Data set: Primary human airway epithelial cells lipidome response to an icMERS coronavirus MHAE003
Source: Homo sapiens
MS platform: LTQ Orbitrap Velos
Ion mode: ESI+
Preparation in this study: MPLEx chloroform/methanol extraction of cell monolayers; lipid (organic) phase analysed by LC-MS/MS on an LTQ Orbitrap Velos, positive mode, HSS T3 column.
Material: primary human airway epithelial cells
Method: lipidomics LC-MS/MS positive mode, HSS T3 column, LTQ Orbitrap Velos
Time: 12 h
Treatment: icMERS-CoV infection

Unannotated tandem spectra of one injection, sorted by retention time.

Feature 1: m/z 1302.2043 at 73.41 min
556.7784 1
619.0330 1
636.9447 75
637.9407 92
638.8694 38
646.7732 1
664.9423 75
665.9731 100
667.0173 45
694.0852 1
698.2600 2
741.8835 3
793.2737 1
812.0015 2
847.4421 1
870.5770 1
964.1399 2
1076.0240 2
1134.6647 1
1202.4822 1
1228.5483 1
1244.4597 1
1252.7526 1
1266.7626 2
1272.5261 1
1284.8691 3

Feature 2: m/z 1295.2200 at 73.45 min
666.9467 28
672.1028 19
682.7223 28
692.7689 87
694.8484 97
708.9756 100
735.0994 17
737.1215 21
960.7427 18
1003.7394 36
1008.4677 17
1023.4615 15
1042.4347 60
1043.1229 46
1044.0740 42
1083.0763 17
1097.1909 16
1098.7200 28
1111.2078 23
1165.2262 19
1165.8315 14
1193.9147 20
1196.9863 21
1224.5602 15
1226.6101 68
1235.4545 17
1277.5641 73
1278.9263 15

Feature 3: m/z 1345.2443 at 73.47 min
384.3649 18
592.0126 9
599.7975 14
617.8483 10
712.6965 11
733.8804 10
737.5674 15
769.8960 9
807.0480 30
826.0983 12
927.3633 13
939.0768 12
1031.0129 12
1054.3090 9
1110.8829 13
1127.4338 14
1187.3490 14
1212.0685 17
1227.7407 22
1248.3582 18
1270.6721 10
1274.9229 16
1288.6647 11
1308.3179 9
1311.6567 12
1318.6060 10
1328.7992 100
1329.6348 16

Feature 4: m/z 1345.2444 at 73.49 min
336.1419 9
392.4603 17
558.8309 27
588.9392 15
615.6411 31
680.0772 16
766.8337 7
812.8976 10
844.2186 13
875.0981 9
892.7194 9
934.3330 11
979.7906 15
1007.7064 12
1019.4958 8
1035.5490 21
1037.2151 10
1057.5820 8
1085.1512 11
1114.7764 15
1148.5630 15
1182.2993 22
1217.1044 15
1254.4995 13
1256.7649 18
1260.9171 7
1288.0364 24
1327.7961 100

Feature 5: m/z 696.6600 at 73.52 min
162.1563 70
201.0840 92
221.1813 76
298.8725 92
329.0662 100
386.0800 96
400.8654 80

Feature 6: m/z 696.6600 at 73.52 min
326.7672 7
368.8481 6
372.9788 12
412.7049 12
426.6750 8
434.7116 10
443.3839 7
508.7815 7
538.3142 10
541.2773 8
550.1675 8
553.4753 6
561.7088 14
566.0549 7
576.1343 15
577.7673 10
602.4964 7
609.3087 7
620.9023 10
636.7775 29
638.6628 35
640.7094 12
648.9814 6
652.7288 7
660.9289 9
678.0022 53
678.9225 100
679.8954 82

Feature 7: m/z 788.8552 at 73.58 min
95.0852 3
97.1009 2
98.9841 1
109.1008 4
111.1161 1
123.1162 3
124.9996 5
137.1322 2
151.1483 1
184.0728 100
185.0765 4
186.0768 1
284.2936 6
340.3568 1
770.8440 1
788.8556 43

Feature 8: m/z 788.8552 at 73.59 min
184.1182 42
185.0383 5
520.7467 3
547.6973 3
552.9114 30
603.8411 28
605.0160 3
646.9968 3
647.8407 3
673.8718 3
691.0215 5
694.7545 3
704.8845 2
719.1597 2
728.7389 7
729.8667 5
730.9592 7
731.9852 3
733.0374 3
743.2012 4
745.3208 2
752.9565 11
754.1505 18
758.1450 5
760.2672 2
770.1997 22
771.1187 100
772.0784 94

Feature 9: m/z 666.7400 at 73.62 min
648.0551 100
649.0317 11

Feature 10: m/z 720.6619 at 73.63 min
91.9888 13
112.8496 11
117.1320 12
172.9263 11
183.8706 13
184.0728 100
199.1170 14
223.1098 10
223.1160 10
283.3171 11
356.3834 22
369.3510 36
384.4209 25
426.0966 11
443.3562 10
443.3751 10
543.8558 15
580.6376 24
593.6797 15
665.7373 18
666.7371 19
691.3716 12
701.0031 13

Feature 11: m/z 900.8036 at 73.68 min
601.7643 1
603.8380 1
664.9795 100
665.9375 2
841.0446 1
842.1091 1
843.1906 3
864.2483 2
865.2245 3
868.2800 1
869.2812 1
882.2244 7
883.2146 12
884.2097 3

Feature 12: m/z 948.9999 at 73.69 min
549.7577 14
550.7178 26
551.8155 10
563.7377 19
564.8061 30
577.7637 41
578.7816 42
580.9750 13
647.8996 16
648.8689 38
649.8896 38
650.8722 72
663.9941 11
664.9866 20
675.9373 23
676.9442 88
677.9408 28
678.9456 71
690.9250 19
703.9248 11
704.9286 18
819.2045 100
885.3104 16
892.0977 10
915.3462 21
931.2593 22
932.2451 73
933.1735 41

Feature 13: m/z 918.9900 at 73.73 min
90.9658 1
97.1009 2
106.9149 2
109.1007 2
117.0623 1
123.1169 2
144.9020 1
289.9109 2
352.3925 2
639.1268 2
857.2424 1
900.9786 3
918.9948 100

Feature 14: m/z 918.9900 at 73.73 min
536.8059 2
537.7549 3
563.7913 8
578.9082 2
591.9460 4
594.9681 5
595.8835 2
603.7688 2
605.9479 3
617.8029 2
619.8269 12
645.8662 10
652.0824 2
660.0314 2
662.9753 2
667.5321 2
843.2688 2
845.3623 2
856.2179 2
859.1685 6
861.1816 2
866.1542 9
882.9532 4
884.2115 100
889.7523 2
900.4769 12
901.4417 39
902.3503 66

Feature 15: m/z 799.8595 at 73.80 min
295.3435 4
477.7179 7
491.7616 7
505.7260 11
519.7183 6
533.8001 9
547.7251 20
561.8071 7
575.8302 7
589.8766 10
603.8698 9
617.9086 5
631.9792 10
645.9606 11
658.8535 6
660.0090 7
667.1978 4
668.0529 9
668.9858 12
674.0192 10
687.9421 8
716.1072 5
730.0787 11
741.7974 4
744.0647 9
758.0577 4
782.0621 100
783.1063 6

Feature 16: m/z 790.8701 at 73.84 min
184.0814 3
426.6552 4
534.8140 12
536.0304 4
552.9013 4
591.6870 3
592.9111 46
605.7845 100
730.9333 5
755.0679 3
756.0953 4
772.2034 6
773.1261 56
774.0681 82

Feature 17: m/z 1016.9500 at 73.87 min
576.7639 4
577.7402 5
603.7877 14
604.7759 39
605.7681 36
631.8272 5
632.8103 10
633.9047 8
659.8585 7
660.8622 29
661.8779 32
687.8917 24
688.8953 39
689.9111 56
690.8943 4
691.9938 3
715.0010 7
715.9276 25
716.9430 77
717.9586 100
719.0515 3
743.9725 5
744.9888 4
745.9410 7
982.3486 4
998.3546 3
999.4103 12
1000.2651 80

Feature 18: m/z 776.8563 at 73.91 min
97.1012 1
111.1167 1
184.0730 4
185.0768 1
216.2316 2
244.2645 1
254.2839 1
268.2996 4
272.2943 16
282.3152 3
296.3304 7
300.3253 29
328.3559 1
356.3873 3
758.8480 5
776.8574 100

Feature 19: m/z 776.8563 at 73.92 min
296.3565 5
300.3318 34
591.7032 3
594.7859 3
652.9342 3
718.7050 2
733.7302 3
742.0518 3
757.9954 3
759.1060 57
760.0289 100
760.7568 4

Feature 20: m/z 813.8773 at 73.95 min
184.0952 16
407.6512 7
449.6893 6
463.7670 8
477.7109 8
491.7875 8
505.7511 11
519.7778 12
533.7836 10
547.7888 11
561.8304 12
575.8244 11
589.8588 12
603.9762 14
617.9688 8
631.8927 13
645.9863 12
659.9351 13
673.9764 9
687.9580 11
698.0277 4
702.0549 9
716.0754 11
730.0677 10
744.0977 12
755.9762 5
758.1461 15
796.0928 100

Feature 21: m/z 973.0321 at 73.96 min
605.8058 4
651.9137 8
665.1013 3
673.9639 14
689.0366 4
689.8858 4
690.8381 5
703.9966 4
716.0847 7
716.9685 4
897.1168 4
899.4109 4
912.5527 5
913.3401 13
914.1304 6
915.2219 11
916.3005 5
917.2950 4
920.2981 5
927.4431 5
937.3909 19
938.2855 27
939.2697 5
941.4247 4
954.3030 19
955.2971 100
956.3639 68
957.1927 4

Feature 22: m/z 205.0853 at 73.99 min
58.9501 5
83.0863 3
109.1157 14
109.9968 7
113.0729 8
114.0891 6
133.1246 27
139.1725 2
146.0985 5
147.1830 6
149.1498 100
159.1442 9
160.0768 8
164.1574 8
175.2216 2
176.1859 5
189.0102 8

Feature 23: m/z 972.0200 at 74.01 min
95.0857 100
97.1008 99
106.9105 57
111.1176 61
123.1172 89
138.9627 57
160.9602 46
163.1820 50
167.1436 48
176.8158 56
179.0938 43
545.2069 44
580.4570 45
651.4086 53
954.0247 92

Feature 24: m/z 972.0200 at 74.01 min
603.7175 4
621.0000 3
687.8850 5
688.9011 7
689.9597 7
883.5519 2
894.2480 2
897.5653 3
898.3320 6
911.1221 5
912.2462 13
913.2522 4
914.2510 3
915.1903 4
916.2488 4
919.4867 4
927.5471 3
929.4192 3
935.4020 2
936.3613 25
937.3073 17
938.4723 3
939.4370 2
944.4275 4
953.3647 31
954.3186 87
955.2729 100
956.2555 3

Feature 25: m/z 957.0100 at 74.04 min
603.5885 2
671.9766 2
686.9423 3
700.0637 3
700.9791 4
759.9902 2
837.4259 3
869.2747 2
880.2706 3
882.3264 3
886.2590 3
897.2766 8
898.3701 3
899.3184 6
901.4137 2
911.2759 4
912.3250 2
913.3879 4
915.2400 2
920.3615 4
921.3737 12
922.3542 7
924.3707 3
925.5240 2
927.6703 2
938.3276 22
939.3134 100
940.3705 24

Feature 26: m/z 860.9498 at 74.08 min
510.8183 3
534.8149 4
548.8926 8
549.8877 2
566.9263 5
576.9358 7
577.8329 4
578.7491 4
591.0243 4
592.8787 3
594.9953 4
605.0355 3
608.6764 3
647.0837 4
650.9635 4
675.9373 5
800.8223 12
801.6442 2
803.0034 8
815.2178 3
825.2118 6
826.1394 6
829.2977 2
842.5842 23
843.3936 100
844.2885 96

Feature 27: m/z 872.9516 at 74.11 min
184.1636 6
573.7028 3
575.6210 4
577.9836 3
588.7965 3
592.8909 4
601.8024 3
618.9501 4
637.0056 62
687.8190 55
732.9827 4
775.0988 6
789.0798 3
813.1320 7
814.2115 5
815.1140 18
816.5146 5
817.2576 6
823.1853 6
831.2488 9
837.2485 6
838.1768 27
841.2570 7
845.2404 5
854.6201 24
855.2416 100
856.1702 68
857.0698 3

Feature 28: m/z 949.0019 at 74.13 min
623.9767 8
649.8457 88
651.0316 5
651.9515 35
677.9774 31
766.0707 6
780.3065 4
828.0300 4
851.3938 5
861.5499 6
864.0798 7
868.3132 5
872.1373 9
878.1039 4
884.3939 11
886.3026 8
889.8528 31
890.9641 11
896.3879 13
898.3694 8
902.3303 4
903.2288 6
912.8446 7
914.2103 32
915.1844 5
931.1102 100
932.1448 41
947.2423 5

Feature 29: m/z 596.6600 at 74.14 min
359.1907 100
442.8543 19
536.6754 22
577.9644 59
578.7621 85
579.7633 43

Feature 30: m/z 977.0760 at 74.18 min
549.7187 1
563.7449 1
577.6860 7
591.7463 3
605.7242 2
675.9688 3
677.8452 10
689.9682 2
703.8815 6
705.9290 2
717.9623 1
914.2124 1
924.3809 1
928.3339 1
941.3630 10
942.2806 7
959.3083 100
960.3907 5
